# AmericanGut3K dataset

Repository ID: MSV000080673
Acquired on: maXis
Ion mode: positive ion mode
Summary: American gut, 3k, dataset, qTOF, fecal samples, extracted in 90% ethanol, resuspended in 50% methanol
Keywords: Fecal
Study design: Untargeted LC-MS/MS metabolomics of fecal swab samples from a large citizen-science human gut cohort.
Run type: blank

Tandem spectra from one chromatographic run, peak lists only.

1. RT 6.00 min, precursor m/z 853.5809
{"mzs": [200.1446, 241.1593, 279.1680, 337.1807, 420.2687, 544.1374, 647.3801, 724.9888, 748.1218, 817.3099, 837.3476, 849.6585, 850.6199, 853.5906], "intensities": [5, 5, 6, 5, 4, 6, 9, 5, 6, 5, 5, 6, 7, 100]}

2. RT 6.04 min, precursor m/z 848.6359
{"mzs": [117.0959, 142.9343, 157.1181, 189.9152, 198.9725, 342.7127, 446.4005, 473.1856, 603.3965, 711.0404, 765.5251, 806.9523, 807.0430, 848.6393], "intensities": [53, 46, 30, 33, 57, 50, 30, 36, 36, 34, 31, 29, 31, 100]}

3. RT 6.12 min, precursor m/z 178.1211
{"mzs": [119.0483, 136.9317, 155.9755, 178.1221], "intensities": [17, 4, 7, 100]}

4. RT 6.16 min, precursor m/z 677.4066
{"mzs": [138.1032, 158.0609, 175.1068, 177.1087, 274.9293, 318.0622, 342.2708, 349.1471, 405.2304, 536.4917, 591.3198, 631.4047, 650.9451, 677.4028], "intensities": [9, 9, 8, 7, 5, 6, 7, 6, 7, 7, 8, 8, 5, 100]}

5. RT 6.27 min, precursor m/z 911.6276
{"mzs": [81.0672, 192.0443, 342.2909, 349.0122, 407.8697, 460.1051, 670.8206, 874.4927, 907.6923, 908.0501, 908.1472, 908.6694, 909.7401, 911.6339], "intensities": [7, 6, 6, 6, 7, 7, 6, 5, 5, 5, 5, 7, 8, 100]}

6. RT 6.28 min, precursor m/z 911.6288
{"mzs": [151.0773, 161.0868, 169.9056, 331.3100, 349.2552, 457.2291, 617.0305, 739.7369, 765.2884, 852.6661, 907.6790, 908.6792, 908.7448, 911.6340], "intensities": [8, 7, 7, 9, 10, 7, 19, 9, 11, 8, 16, 11, 7, 100]}

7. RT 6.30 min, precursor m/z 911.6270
{"mzs": [139.0173, 201.0176, 234.2096, 412.9998, 487.3184, 503.3198, 547.2305, 572.8939, 901.4741, 907.6961, 908.5535, 909.2761, 909.9062, 911.6336], "intensities": [8, 6, 8, 14, 6, 6, 6, 9, 7, 8, 8, 6, 8, 100]}

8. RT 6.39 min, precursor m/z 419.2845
{"mzs": [155.0705, 227.1725, 382.2833, 417.3072], "intensities": [91, 77, 46, 100]}

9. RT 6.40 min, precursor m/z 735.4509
{"mzs": [143.1061, 151.0746, 184.0728, 191.1222, 204.1831, 278.8206, 294.1748, 366.1847, 499.2790, 564.4998, 689.4266, 715.4700, 731.5366, 735.4491], "intensities": [7, 7, 7, 7, 7, 7, 7, 9, 7, 7, 13, 7, 8, 100]}

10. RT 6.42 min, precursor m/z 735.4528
{"mzs": [89.0585, 156.9482, 195.0104, 222.9171, 329.2126, 341.2111, 345.2341, 349.0474, 392.3139, 465.6923, 503.2865, 586.4224, 731.5142, 735.4498], "intensities": [7, 7, 5, 8, 6, 6, 5, 5, 7, 6, 8, 8, 6, 100]}

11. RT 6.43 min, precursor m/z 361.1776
{"mzs": [85.1058, 173.0595, 219.2029, 233.2305, 241.0996, 283.9536, 309.0362, 317.1372, 335.2812, 359.1404, 359.2245, 359.2606, 359.3635, 361.1786], "intensities": [8, 6, 8, 6, 9, 7, 7, 5, 6, 8, 6, 13, 6, 100]}

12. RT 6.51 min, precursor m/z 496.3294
{"mzs": [98.9752, 117.0952, 133.0820, 155.0061, 193.0079, 210.0568, 222.8587, 259.8974, 307.2521, 437.1877, 442.2078, 481.3296, 485.8462, 496.3358], "intensities": [8, 8, 9, 8, 8, 11, 8, 7, 7, 8, 7, 8, 13, 100]}
